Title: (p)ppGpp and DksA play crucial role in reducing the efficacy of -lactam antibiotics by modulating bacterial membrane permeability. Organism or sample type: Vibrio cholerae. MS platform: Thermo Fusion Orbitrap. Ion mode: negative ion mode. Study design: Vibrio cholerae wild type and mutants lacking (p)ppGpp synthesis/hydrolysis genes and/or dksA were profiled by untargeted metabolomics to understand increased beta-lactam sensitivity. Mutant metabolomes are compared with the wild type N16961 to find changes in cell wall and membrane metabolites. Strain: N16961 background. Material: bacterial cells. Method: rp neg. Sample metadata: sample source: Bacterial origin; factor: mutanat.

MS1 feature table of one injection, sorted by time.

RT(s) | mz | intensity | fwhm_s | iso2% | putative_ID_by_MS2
3 | 190.928 | 3.2e6 | 8 | 1 |
3 | 146.938 | 2.3e6 | 8 | - |
3 | 336.859 | 1.3e6 | 6 | - |
3 | 224.909 | 5.5e5 | 6 | - |
3 | 207.919 | 4.6e5 | 10 | - |
3 | 241.899 | 3.7e5 | 13 | - |
3 | 102.949 | 3.0e5 | 8 | - |
3 | 307.856 | 2.7e5 | 6 | - |
3 | 188.933 | 1.9e5 | 10 | - |
3 | 163.929 | 1.7e5 | 8 | - |
3 | 144.943 | 1.4e5 | 8 | - |
3 | 335.862 | 1.3e5 | 6 | - |
3 | 189.932 | 9.9e4 | 20 | - |
3 | 420.841 | 8.0e4 | 8 | - |
3 | 324.846 | 7.7e4 | 6 | - |
3 | 191.929 | 7.1e4 | 10 | - |
3 | 349.867 | 7.0e4 | 6 | - |
3 | 145.942 | 6.8e4 | 20 | - |
3 | 404.846 | 5.7e4 | 8 | - |
3 | 147.939 | 4.9e4 | 8 | - |
7 | 472.834 | 5.1e4 | 18 | - |
16 | 362.876 | 3.6e4 | 31 | - |
21 | 134.865 | 7.6e4 | 19 | - |
21 | 134.866 | 4.3e4 | 23 | - |
23 | 132.868 | 1.3e5 | 23 | - |
23 | 146.923 | 9.1e4 | 31 | - |
23 | 194.924 | 4.7e4 | 23 | - |
24 | 187.942 | 5.5e4 | 25 | - |
26 | 243.899 | 1.1e5 | 12 | - |
26 | 245.895 | 4.2e4 | 12 | - |
26 | 226.909 | 4.1e4 | 12 | - |
26 | 148.919 | 3.6e4 | 25 | - |
28 | 116.928 | 6.8e5 | 14 | - |
28 | 235.926 | 4.9e5 | 16 | 2 |
28 | 207.931 | 2.7e5 | 14 | 2 |
28 | 145.931 | 1.5e5 | 14 | - |
28 | 117.929 | 7.2e4 | 16 | - |
28 | 239.903 | 7.1e4 | 14 | - |
28 | 285.909 | 4.8e4 | 14 | - |
28 | 252.916 | 4.6e4 | 12 | - |
28 | 233.931 | 4.0e4 | 16 | - |
30 | 225.897 | 7.8e4 | 11 | - |
31 | 158.978 | 1.3e6 | 7 | 14 |
31 | 174.956 | 1.2e6 | 7 | - |
31 | 130.983 | 2.2e5 | 7 | - |
31 | 175.969 | 1.4e5 | 5 | - |
31 | 191.946 | 1.3e5 | 5 | - |
31 | 275.906 | 9.6e4 | 5 | - |
31 | 115.921 | 9.0e4 | 7 | - |
31 | 164.927 | 6.5e4 | 5 | - |
31 | 304.909 | 5.5e4 | 5 | - |
31 | 100.933 | 4.3e4 | 7 | - |
31 | 365.884 | 4.2e4 | 9 | - |
31 | 173.926 | 3.9e4 | 7 | - |
31 | 144.923 | 3.8e4 | 9 | - |
33 | 226.966 | 5.2e5 | 5 | - |
33 | 338.989 | 4.3e5 | 5 | - | C6H13O12P2-
33 | 242.944 | 3.5e5 | 5 | - |
33 | 129.976 | 2.9e5 | 7 | - |
33 | 303.914 | 4.0e4 | 16 | - |
33 | 328.904 | 3.9e4 | 16 | - |
33 | 396.891 | 3.6e4 | 9 | - |
35 | 112.985 | 1.0e7 | 7 | - |
35 | 180.973 | 1.7e6 | 7 | - |
37 | 102.957 | 4.2e6 | 5 | - |
37 | 104.954 | 1.4e6 | 5 | - |
37 | 170.944 | 3.6e5 | 7 | - |
37 | 164.957 | 2.1e5 | 7 | - |
37 | 118.931 | 5.8e4 | 9 | - |
39 | 92.928 | 7.7e6 | 5 | - |
39 | 94.925 | 5.0e6 | 5 | - |
39 | 268.801 | 2.6e6 | 5 | - |
39 | 270.798 | 1.6e6 | 5 | - |
39 | 152.884 | 1.3e6 | 5 | - |
39 | 150.887 | 1.3e6 | 5 | - |
39 | 210.842 | 1.1e6 | 5 | - |
39 | 208.845 | 9.4e5 | 5 | - |
39 | 96.922 | 8.3e5 | 5 | - |
39 | 212.839 | 5.5e5 | 5 | - |
39 | 154.881 | 4.5e5 | 5 | - |
39 | 108.902 | 3.8e5 | 5 | - |
39 | 110.899 | 2.6e5 | 5 | - |
40 | 154.928 | 7.2e5 | 9 | - |
40 | 212.887 | 3.5e5 | 7 | - |
40 | 214.884 | 2.3e5 | 7 | - |
40 | 156.925 | 2.3e5 | 9 | - |
40 | 272.843 | 2.1e5 | 5 | - |
40 | 270.846 | 2.0e5 | 5 | - |
40 | 330.801 | 1.6e5 | 5 | - |
40 | 228.965 | 7.2e4 | 16 | - |
40 | 136.918 | 5.2e4 | 7 | - |
40 | 216.881 | 3.7e4 | 5 | - |
42 | 80.975 | 3.0e6 | 7 | 46 |
42 | 204.005 | 1.7e6 | 5 | - |
42 | 96.969 | 1.3e6 | 11 | - | H2O4P-
42 | 266.005 | 6.4e5 | 5 | - |
42 | 171.006 | 5.7e5 | 9 | - |
42 | 206.002 | 5.5e5 | 5 | - |
42 | 132.946 | 5.5e5 | 9 | - |
42 | 160.842 | 2.8e5 | 19 | - |
42 | 162.839 | 2.5e5 | 21 | - |
42 | 134.943 | 1.8e5 | 7 | - |
42 | 174.840 | 1.7e5 | 7 | - |
42 | 214.049 | 1.7e5 | 7 | - |
42 | 172.843 | 1.6e5 | 7 | - |
42 | 155.866 | 1.5e5 | 5 | - |
42 | 168.028 | 1.4e5 | 5 | - |
42 | 216.929 | 7.8e4 | 7 | - |
42 | 316.981 | 5.7e4 | 9 | - |
42 | 176.837 | 5.0e4 | 7 | - |
42 | 214.033 | 3.6e4 | 5 | - |
44 | 146.046 | 1.3e7 | 5 | 1 | C5H9NO4 [M-H]-
44 | 197.808 | 6.2e6 | 11 | - |
44 | 195.811 | 4.7e6 | 11 | - |
44 | 199.805 | 3.1e6 | 11 | 22 |
44 | 128.035 | 8.9e5 | 5 | - |
44 | 215.033 | 4.7e5 | 7 | - |
44 | 102.056 | 4.2e5 | 5 | - |
44 | 245.043 | 4.2e5 | 7 | - | C6H14O8P-
44 | 259.023 | 4.1e5 | 9 | - |
44 | 193.816 | 2.8e5 | 9 | - |
44 | 229.012 | 2.2e5 | 7 | - |
44 | 300.049 | 1.9e5 | 7 | - |
44 | 237.062 | 1.8e5 | 5 | - |
44 | 194.947 | 1.7e5 | 7 | - |
44 | 217.030 | 1.5e5 | 7 | - |
44 | 198.808 | 1.3e5 | 9 | - |
44 | 168.991 | 1.3e5 | 9 | - |
44 | 78.959 | 1.3e5 | 11 | - |
44 | 196.811 | 9.7e4 | 11 | - |
44 | 270.911 | 9.5e4 | 5 | - |
44 | 176.936 | 9.2e4 | 7 | - |
44 | 259.808 | 8.4e4 | 7 | - |
44 | 162.842 | 5.1e4 | 9 | - |
44 | 203.799 | 5.0e4 | 9 | - |
44 | 142.975 | 3.6e4 | 25 | - |
46 | 389.168 | 1.8e5 | 5 | - |
46 | 213.017 | 1.5e5 | 7 | - |
46 | 565.048 | 1.3e5 | 12 | - |
46 | 184.986 | 6.1e4 | 19 | - |
46 | 179.056 | 5.7e4 | 7 | - |
46 | 203.082 | 5.3e4 | 18 | - |
46 | 164.839 | 4.8e4 | 7 | - |
46 | 205.083 | 3.7e4 | 9 | - |
47 | 377.086 | 2.3e6 | 7 | 32 |
47 | 606.075 | 8.1e5 | 11 | - |
47 | 233.078 | 6.2e5 | 7 | - |
47 | 177.040 | 4.4e5 | 7 | - | 2-keto-3-deoxy-d-gluconic acid, C6H10O6 [M-H]-
47 | 173.057 | 2.2e5 | 5 | - |
47 | 439.086 | 1.6e5 | 9 | - |
47 | 435.044 | 1.0e5 | 7 | - |
47 | 256.060 | 7.0e4 | 7 | - |
47 | 437.041 | 5.7e4 | 7 | - |
47 | 159.077 | 5.1e4 | 5 | - |
49 | 323.029 | 2.3e6 | 7 | 2 |
49 | 558.065 | 2.0e6 | 7 | - | C15H22N5O14P2-
49 | 387.115 | 1.5e6 | 7 | 2 |
49 | 322.045 | 1.1e6 | 5 | - |
49 | 341.109 | 3.9e5 | 7 | - |
49 | 160.061 | 2.2e5 | 7 | - |
49 | 460.205 | 1.1e5 | 5 | - |
49 | 404.105 | 9.7e4 | 5 | - |
49 | 209.834 | 9.7e4 | 23 | - |
49 | 105.019 | 7.9e4 | 7 | - |
49 | 560.070 | 7.2e4 | 7 | - |
49 | 711.221 | 7.1e4 | 7 | - |
49 | 549.168 | 6.4e4 | 5 | - |
49 | 201.088 | 5.7e4 | 5 | - |
49 | 455.102 | 5.0e4 | 7 | - |
49 | 687.107 | 4.8e4 | 7 | - |
49 | 110.958 | 4.1e4 | 5 | - |
49 | 421.006 | 3.7e4 | 5 | - |
51 | 116.928 | 5.6e5 | 191 | - |
51 | 87.009 | 3.5e5 | 12 | - |
51 | 205.840 | 2.9e5 | 23 | 105 |
51 | 215.869 | 9.1e4 | 23 | - |
51 | 580.047 | 7.8e4 | 11 | - |
51 | 247.094 | 7.6e4 | 7 | - |
51 | 117.929 | 6.5e4 | 65 | - |
51 | 163.847 | 4.6e4 | 23 | - |
51 | 380.987 | 4.5e4 | 7 | - |
51 | 161.850 | 4.4e4 | 23 | - |
51 | 217.083 | 4.3e4 | 7 | - |
51 | 125.873 | 3.8e4 | 23 | - |
53 | 218.817 | 4.2e5 | 9 | - |
53 | 220.814 | 3.9e5 | 9 | - |
53 | 222.811 | 1.3e5 | 9 | - |
53 | 241.824 | 9.9e4 | 5 | - |
53 | 191.020 | 9.0e4 | 14 | - |
53 | 221.903 | 7.4e4 | 12 | - |
53 | 243.821 | 6.7e4 | 5 | - |
53 | 257.879 | 6.7e4 | 11 | - |
53 | 275.089 | 6.5e4 | 21 | - |
53 | 183.848 | 4.2e4 | 9 | - |
53 | 190.928 | 4.1e4 | 9 | - |
53 | 259.876 | 4.0e4 | 11 | - |
54 | 133.014 | 1.6e6 | 11 | - | C4H5O5-
54 | 338.989 | 2.0e5 | 57 | - | C6H13O12P2-
54 | 115.004 | 1.3e5 | 11 | - |
54 | 225.897 | 9.4e4 | 28 | - |
